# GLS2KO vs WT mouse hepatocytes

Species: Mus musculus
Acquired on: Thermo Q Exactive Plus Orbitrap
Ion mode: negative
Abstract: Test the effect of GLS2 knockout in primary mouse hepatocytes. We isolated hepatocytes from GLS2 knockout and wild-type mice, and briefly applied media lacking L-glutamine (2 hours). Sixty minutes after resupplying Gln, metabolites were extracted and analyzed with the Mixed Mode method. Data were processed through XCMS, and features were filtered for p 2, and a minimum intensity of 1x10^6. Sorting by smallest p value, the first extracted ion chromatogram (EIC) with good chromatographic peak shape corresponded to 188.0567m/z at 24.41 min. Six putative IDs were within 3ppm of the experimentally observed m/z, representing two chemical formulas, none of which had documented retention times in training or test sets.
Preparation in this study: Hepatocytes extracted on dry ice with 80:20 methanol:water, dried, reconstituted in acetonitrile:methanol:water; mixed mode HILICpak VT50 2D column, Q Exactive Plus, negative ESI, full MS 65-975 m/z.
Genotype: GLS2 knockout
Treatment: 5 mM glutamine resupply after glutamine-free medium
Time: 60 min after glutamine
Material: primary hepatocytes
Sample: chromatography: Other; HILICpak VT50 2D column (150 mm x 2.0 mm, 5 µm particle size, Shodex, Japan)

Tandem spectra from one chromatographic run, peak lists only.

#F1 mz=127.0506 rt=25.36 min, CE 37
{"peakList": {"126.9051": 100, "127.0484": 1}}

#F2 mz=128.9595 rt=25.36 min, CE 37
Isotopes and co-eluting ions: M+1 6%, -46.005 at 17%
{"peakList": {"50.2009": 86, "53.2864": 82, "74.9238": 81, "78.7494": 100}}

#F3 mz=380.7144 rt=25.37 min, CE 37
{"peakList": {"126.9051": 100, "380.7147": 11}}

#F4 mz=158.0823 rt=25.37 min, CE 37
{"peakList": {"72.0456": 100, "119.9952": 29, "158.0828": 59}}

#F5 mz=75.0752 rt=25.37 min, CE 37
{"peakList": {"72.9933": 100, "75.0746": 11}}

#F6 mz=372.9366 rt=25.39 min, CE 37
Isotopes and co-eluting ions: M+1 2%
{"peakList": {"126.9052": 100}}

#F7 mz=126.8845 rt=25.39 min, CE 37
{"peakList": {"126.9050": 100, "127.0490": 1}}

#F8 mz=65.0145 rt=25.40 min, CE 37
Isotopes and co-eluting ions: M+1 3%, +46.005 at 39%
{"peakList": {"64.0067": 7, "65.0145": 100}}

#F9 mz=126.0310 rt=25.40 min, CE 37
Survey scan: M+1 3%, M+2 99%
{"peakList": {"50.5144": 48, "55.0300": 71, "57.7435": 51, "60.5524": 66, "71.2818": 53, "72.7378": 100, "88.3168": 49, "102.8615": 48, "126.0308": 86}}

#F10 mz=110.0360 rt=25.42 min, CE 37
{"peakList": {"53.2600": 66, "57.0788": 55, "58.0295": 89, "70.6228": 88, "72.1437": 72, "72.3564": 100}}

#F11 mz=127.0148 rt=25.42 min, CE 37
{"peakList": {"126.9051": 100}}

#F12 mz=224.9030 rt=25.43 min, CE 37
{"peakList": {"126.9051": 100}}

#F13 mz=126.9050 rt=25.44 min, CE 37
{"peakList": {"126.9051": 100, "127.0476": 1}}

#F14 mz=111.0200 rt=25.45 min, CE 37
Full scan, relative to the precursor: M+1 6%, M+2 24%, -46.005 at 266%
{"peakList": {"53.4347": 58, "55.5872": 60, "60.6236": 65, "65.9273": 61, "73.6286": 56, "79.5653": 64, "111.0201": 100}}

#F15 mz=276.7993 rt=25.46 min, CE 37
{"peakList": {"126.9051": 100, "276.7995": 78}}

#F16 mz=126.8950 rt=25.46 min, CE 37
{"peakList": {"126.9052": 100}}

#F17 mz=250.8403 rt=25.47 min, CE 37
{"peakList": {"100.9462": 100, "126.9051": 12, "250.8404": 15}}

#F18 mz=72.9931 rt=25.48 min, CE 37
{"peakList": {"51.7347": 45, "56.5682": 48, "72.9932": 100}}

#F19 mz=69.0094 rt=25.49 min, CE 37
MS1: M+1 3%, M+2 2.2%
{"peakList": {"50.4542": 3, "53.6115": 3, "56.6816": 3, "58.0464": 3, "59.3948": 3, "69.0095": 100}}

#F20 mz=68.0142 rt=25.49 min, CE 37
{"peakList": {"50.0033": 73, "68.0142": 100}}

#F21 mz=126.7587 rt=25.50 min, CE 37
{"peakList": {"126.9051": 100, "127.0486": 1}}

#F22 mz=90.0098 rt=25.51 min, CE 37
{"peakList": {"59.9859": 17, "66.6156": 17, "69.8821": 18, "90.0099": 100}}

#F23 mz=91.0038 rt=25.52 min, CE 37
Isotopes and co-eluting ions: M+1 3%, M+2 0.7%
{"peakList": {"54.6194": 97, "72.9498": 100}}

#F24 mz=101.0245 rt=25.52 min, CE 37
{"peakList": {"84.9512": 100}}

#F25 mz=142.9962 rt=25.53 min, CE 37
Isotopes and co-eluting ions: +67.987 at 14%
{"peakList": {"75.0089": 100, "76.8368": 8, "116.0258": 10}}

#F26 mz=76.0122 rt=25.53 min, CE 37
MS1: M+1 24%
{"peakList": {"50.3298": 11, "52.3732": 10, "56.3488": 9, "65.1511": 10, "71.0945": 65, "76.0123": 100}}

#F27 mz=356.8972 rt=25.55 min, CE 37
{"peakList": {"72.3574": 7, "126.9048": 100, "154.8490": 4}}

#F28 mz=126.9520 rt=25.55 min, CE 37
{"peakList": {"126.9051": 100}}

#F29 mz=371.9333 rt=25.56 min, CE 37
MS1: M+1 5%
{"peakList": {"126.9051": 100}}

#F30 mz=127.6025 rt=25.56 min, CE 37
{"peakList": {"74.0488": 88, "102.1317": 100, "112.9380": 99}}

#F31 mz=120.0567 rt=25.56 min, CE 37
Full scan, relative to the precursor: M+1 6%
{"peakList": {"55.8024": 7, "120.0567": 100}}

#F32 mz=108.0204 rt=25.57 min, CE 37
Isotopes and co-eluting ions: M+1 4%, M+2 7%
{"peakList": {"58.6509": 14, "72.3701": 22, "90.0098": 100, "94.0351": 15, "94.3758": 14, "98.1609": 14}}

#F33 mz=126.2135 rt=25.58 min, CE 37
{"peakList": {"69.7639": 21, "71.9876": 45, "112.1363": 21, "126.2161": 100}}

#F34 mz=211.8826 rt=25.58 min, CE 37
{"peakList": {"126.9051": 100, "211.8831": 9}}

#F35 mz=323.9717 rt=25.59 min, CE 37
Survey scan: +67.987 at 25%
{"peakList": {"126.9051": 100, "251.9503": 6}}

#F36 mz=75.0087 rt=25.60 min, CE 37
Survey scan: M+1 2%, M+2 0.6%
{"peakList": {"72.9931": 8, "75.0088": 100}}

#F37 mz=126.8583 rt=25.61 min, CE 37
{"peakList": {"126.9052": 100}}

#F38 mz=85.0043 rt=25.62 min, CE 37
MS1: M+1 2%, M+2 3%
{"peakList": {"57.9932": 4, "72.6437": 1, "85.0043": 100}}

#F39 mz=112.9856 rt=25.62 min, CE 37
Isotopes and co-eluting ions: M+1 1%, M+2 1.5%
{"peakList": {"68.9958": 100, "73.0719": 5}}

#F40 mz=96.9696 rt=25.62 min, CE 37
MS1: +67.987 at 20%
{"peakList": {"78.9592": 100}}

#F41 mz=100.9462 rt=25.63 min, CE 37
{"peakList": {"84.9512": 3, "100.9462": 100}}

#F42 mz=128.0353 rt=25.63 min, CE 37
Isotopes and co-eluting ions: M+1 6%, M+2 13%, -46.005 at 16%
{"peakList": {"53.7338": 7, "54.1378": 8, "65.2283": 6, "72.5118": 9, "75.9032": 7, "85.5023": 7, "128.0355": 100}}

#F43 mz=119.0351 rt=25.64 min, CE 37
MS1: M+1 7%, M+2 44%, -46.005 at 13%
{"peakList": {"72.9932": 20, "80.2059": 12, "99.4520": 13, "119.0362": 100}}

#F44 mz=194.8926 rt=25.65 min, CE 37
{"peakList": {"126.9050": 100}}

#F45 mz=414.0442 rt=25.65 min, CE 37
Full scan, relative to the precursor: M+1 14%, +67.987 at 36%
{"peakList": {"58.0289": 4, "78.9590": 100, "96.9696": 30, "134.0472": 20, "173.1444": 4, "240.7456": 4, "314.7701": 5, "346.0567": 78, "368.0391": 9, "369.0752": 5}}

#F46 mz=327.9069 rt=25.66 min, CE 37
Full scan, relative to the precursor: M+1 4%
{"peakList": {"126.9051": 100}}

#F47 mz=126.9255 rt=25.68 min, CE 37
{"peakList": {"126.9051": 100, "127.0490": 1}}

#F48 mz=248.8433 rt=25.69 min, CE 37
{"peakList": {"98.9490": 100, "126.9051": 10, "248.8433": 17}}

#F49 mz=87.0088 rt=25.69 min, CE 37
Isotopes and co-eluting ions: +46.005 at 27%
{"peakList": {"53.8623": 89, "57.1455": 94, "62.1550": 100, "77.9234": 91, "83.0205": 100}}

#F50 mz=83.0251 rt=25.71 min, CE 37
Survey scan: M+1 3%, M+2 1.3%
{"peakList": {"59.9897": 3, "72.5757": 4, "83.0251": 100}}

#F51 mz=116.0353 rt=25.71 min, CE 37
{"peakList": {"85.1110": 9, "89.0146": 100}}

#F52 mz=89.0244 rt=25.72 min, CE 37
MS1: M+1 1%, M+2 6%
{"peakList": {"72.5531": 9, "81.2141": 4, "89.0245": 100}}

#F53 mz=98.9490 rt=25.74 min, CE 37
{"peakList": {"82.9541": 4, "98.9490": 100}}

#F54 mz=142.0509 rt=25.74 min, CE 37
{"peakList": {"59.0006": 97, "59.8678": 82, "81.6934": 88, "94.9052": 100, "104.5381": 90}}

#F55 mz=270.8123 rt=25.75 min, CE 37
{"peakList": {"126.9051": 100}}

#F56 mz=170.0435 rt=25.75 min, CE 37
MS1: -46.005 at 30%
{"peakList": {"56.0292": 5, "66.1953": 5, "102.0560": 100, "109.3251": 6, "133.9283": 6}}

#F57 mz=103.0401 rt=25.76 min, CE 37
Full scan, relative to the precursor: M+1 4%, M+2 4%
{"peakList": {"59.0137": 100, "71.7051": 18, "74.8691": 4, "103.0399": 18}}

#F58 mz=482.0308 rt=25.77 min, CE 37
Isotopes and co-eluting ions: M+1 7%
{"peakList": {"78.9591": 92, "130.1312": 17, "134.0473": 100, "249.9962": 20, "290.2191": 19, "320.8548": 17, "346.0569": 45, "368.0391": 84, "375.2027": 22}}

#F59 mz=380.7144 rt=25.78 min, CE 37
{"peakList": {"126.9051": 100, "380.7147": 12}}

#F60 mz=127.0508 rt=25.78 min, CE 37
{"peakList": {"126.9051": 100, "127.0496": 1}}
